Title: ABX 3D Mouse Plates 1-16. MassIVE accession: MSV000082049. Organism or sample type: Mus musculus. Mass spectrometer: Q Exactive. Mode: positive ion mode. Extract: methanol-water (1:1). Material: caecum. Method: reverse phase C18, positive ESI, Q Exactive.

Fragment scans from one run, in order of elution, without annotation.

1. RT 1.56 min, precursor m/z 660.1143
238.0394 9
246.0078 7
256.0491 7
264.0183 100
265.0217 3
282.0288 96
283.0316 4
453.0613 88
454.0650 9
471.0722 3

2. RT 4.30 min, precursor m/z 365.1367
60.9024 7
60.9192 6
70.0656 8
72.0811 9
75.8905 6
86.0966 11
93.0707 7
138.0551 13
297.3647 8
365.1377 100

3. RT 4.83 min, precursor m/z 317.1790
56.9654 18
75.9494 2
98.9752 3
116.9858 2
128.9861 3
146.9969 3
317.1794 100

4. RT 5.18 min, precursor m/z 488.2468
86.0966 14
116.0718 11
391.1781 13
411.1990 100
415.2077 10
429.2080 75
447.2191 96
448.2236 9
464.2191 8
465.2189 10

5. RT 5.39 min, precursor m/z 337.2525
95.0857 13
145.1015 18
199.1484 11
209.1330 29
227.1435 22
237.1643 13
255.1747 25
309.2575 25
319.2424 43
337.2554 100

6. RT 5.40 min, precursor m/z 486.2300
355.1735 9
371.1688 8
387.1649 2
409.1818 3
415.1918 2
427.1907 6
445.2050 100
446.2076 12
463.2144 14
468.2213 2

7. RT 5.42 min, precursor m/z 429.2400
75.0638 9
95.0854 13
129.0022 9
147.1175 16
159.1171 12
411.2219 14
429.2345 100

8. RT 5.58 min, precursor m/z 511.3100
50.0611 5
86.0968 9
97.0286 11
120.9145 6
133.9243 7
511.3088 100

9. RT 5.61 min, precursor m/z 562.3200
67.9052 6
104.1074 10
162.0555 100
190.0511 31
208.0612 54
287.0758 7
306.1760 6
349.1963 8
355.2630 69
412.1305 8

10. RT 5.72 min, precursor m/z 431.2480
174.9904 2
176.9856 3
271.1801 2
373.1682 3
374.1712 3
375.1642 9
395.2259 15
413.2372 100
414.2397 10
431.2484 94

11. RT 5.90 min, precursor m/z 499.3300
71.9026 3
104.1073 9
115.0369 24
129.8850 4
195.0034 8
332.0727 4
337.2747 4
399.7533 3
407.2778 17
499.3246 100

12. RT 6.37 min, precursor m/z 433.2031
136.9312 12
154.9420 35
172.9526 88
190.9633 26
192.9576 7
198.9682 5
210.9681 13
228.9793 10
415.1920 13
433.2040 100

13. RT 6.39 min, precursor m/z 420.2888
83.0857 4
84.0810 19
97.1013 3
155.0109 5
184.9722 3
266.2848 100
267.2890 4
420.2887 20

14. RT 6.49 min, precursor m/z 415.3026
74.9996 5
79.9264 5
104.1071 12
115.0369 43
137.0602 7
182.9065 6
275.3174 7
283.0727 6
310.8087 7
415.3047 100

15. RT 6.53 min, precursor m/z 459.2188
136.9311 13
154.9419 43
172.9527 95
190.9634 30
210.9682 14
212.9834 5
228.9808 8
403.1923 5
441.2082 37
459.2191 100

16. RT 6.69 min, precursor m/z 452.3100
84.0810 12
115.0369 4
155.0106 7
280.3001 100
281.3034 10
298.3105 48
299.3139 4
378.2783 5
434.3036 15
452.3145 15

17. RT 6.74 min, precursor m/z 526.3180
57.0705 3
60.0814 3
86.0967 12
87.0998 4
104.1071 4
125.0001 6
184.0737 100
185.0773 28
186.0782 7
341.3059 13

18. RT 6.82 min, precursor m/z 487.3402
52.9969 4
93.1207 4
123.0438 5
186.9682 10
242.9962 6
249.7212 6
319.1949 5
363.9798 4
451.7705 5
487.3386 100

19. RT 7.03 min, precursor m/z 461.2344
133.1350 4
136.9315 12
154.9421 41
172.9527 90
190.9630 22
210.9685 15
212.9840 3
228.9783 5
443.2252 17
461.2349 100

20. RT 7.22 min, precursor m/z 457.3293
80.9015 2
94.0768 2
114.1046 2
115.0373 3
117.8343 2
204.8871 2
281.0499 2
321.2763 20
322.2810 5
457.3297 100

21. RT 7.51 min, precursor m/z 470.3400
50.9207 1
68.9103 1
213.0886 2
215.2532 1
321.2769 50
322.2814 5
458.6596 2
470.3376 100

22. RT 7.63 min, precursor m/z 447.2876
98.9842 32
109.1019 3
155.0107 84
168.9581 5
183.0421 100
184.0735 3
186.9683 38
204.9790 14
433.2042 3
434.4828 3

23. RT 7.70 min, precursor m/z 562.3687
72.9374 21
90.9480 27
151.9771 29
238.0659 25
251.0732 27
252.0811 23
256.0755 30
269.0843 19
306.1277 31
308.1436 100

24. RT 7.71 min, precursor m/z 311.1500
131.0002 28
143.0005 21
157.0158 14
170.9951 16
174.9904 46
181.0525 15
185.0110 49
189.0060 100
199.0267 25
203.0216 39

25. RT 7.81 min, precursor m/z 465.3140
50.3543 2
53.2188 2
54.3778 2
61.6603 2
64.2927 2
152.7624 2
465.3128 100

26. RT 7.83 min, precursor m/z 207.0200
115.9643 100
116.9722 5
133.9749 31
147.1170 8
148.0870 3
156.9910 4
165.1147 7
165.9916 6
184.0023 11

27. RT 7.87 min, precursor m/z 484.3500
53.0028 2
89.0206 3
115.0368 4
138.1690 3
170.9799 3
321.2769 61
322.2819 4
327.6528 3
433.9106 3
484.3517 100

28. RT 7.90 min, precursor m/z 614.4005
55.9349 8
90.9479 7
255.0684 7
275.0735 14
277.0882 16
278.0971 12
295.0994 10
332.1426 17
334.1593 100
335.1610 11

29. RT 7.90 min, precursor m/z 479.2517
62.9822 47
124.9378 27
156.9640 36
196.9957 5
315.2302 12
316.2328 2
434.3354 3
447.2256 73
448.2302 3
479.2517 100

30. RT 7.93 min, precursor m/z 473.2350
90.9768 7
155.0102 5
168.9574 21
183.0417 6
186.9684 100
204.9790 28
253.2393 4
414.2143 4
459.2195 7
473.2370 21

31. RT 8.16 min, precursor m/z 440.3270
117.0113 3
158.0341 19
160.0498 2
184.7899 2
199.0743 2
305.2814 5
332.0772 2
375.0250 3
387.3577 2
440.3273 100

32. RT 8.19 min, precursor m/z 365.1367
144.0659 13
147.1140 6
153.1703 6
176.9856 11
186.0765 10
191.0020 10
213.0230 12
243.9018 7
307.2611 6
365.1354 100

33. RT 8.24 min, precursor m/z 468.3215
62.9820 1
172.0497 11
173.0573 3
184.0740 1
213.0880 4
214.0939 1
318.2522 1
319.2614 19
320.2652 2
468.3216 100

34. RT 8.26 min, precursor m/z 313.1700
116.9845 29
131.0004 40
143.0003 30
145.0162 27
167.0373 20
173.0114 25
174.9903 100
177.0066 23
189.0061 67
308.9003 31

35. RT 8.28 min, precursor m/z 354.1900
116.9721 34
116.9847 40
131.0003 32
145.0158 28
157.0160 27
173.0109 59
174.9904 100
177.0060 51
189.0058 88
331.1785 28

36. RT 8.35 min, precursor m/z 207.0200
115.9643 100
116.9725 6
124.0872 3
133.9749 35
148.0871 3
156.9911 3
165.1138 7
165.9912 7
166.0984 3
184.0018 10

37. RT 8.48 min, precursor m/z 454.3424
172.0499 15
173.0541 1
213.0899 2
305.2815 10
454.3429 100

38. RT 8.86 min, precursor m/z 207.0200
113.9640 4
115.9643 100
116.9723 6
124.0870 3
133.9748 37
148.0873 3
156.9908 4
165.1139 5
165.9914 7
184.0018 11

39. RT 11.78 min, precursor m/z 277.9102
90.9768 100
121.9667 3
144.9820 2
195.0014 14
218.0185 8
228.0204 8
230.9084 19
253.9250 10
255.0307 9

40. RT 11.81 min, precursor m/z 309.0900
90.9768 30
186.9927 4
210.0088 5
227.0359 15
228.0197 9
229.0146 11
251.0358 4
268.0622 100
269.0653 4
309.0896 10

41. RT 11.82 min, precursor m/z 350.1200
83.0236 2
86.0968 2
90.9768 5
95.9962 3
210.0105 2
227.0366 3
229.0148 5
268.0622 100
309.0878 17
328.8259 3
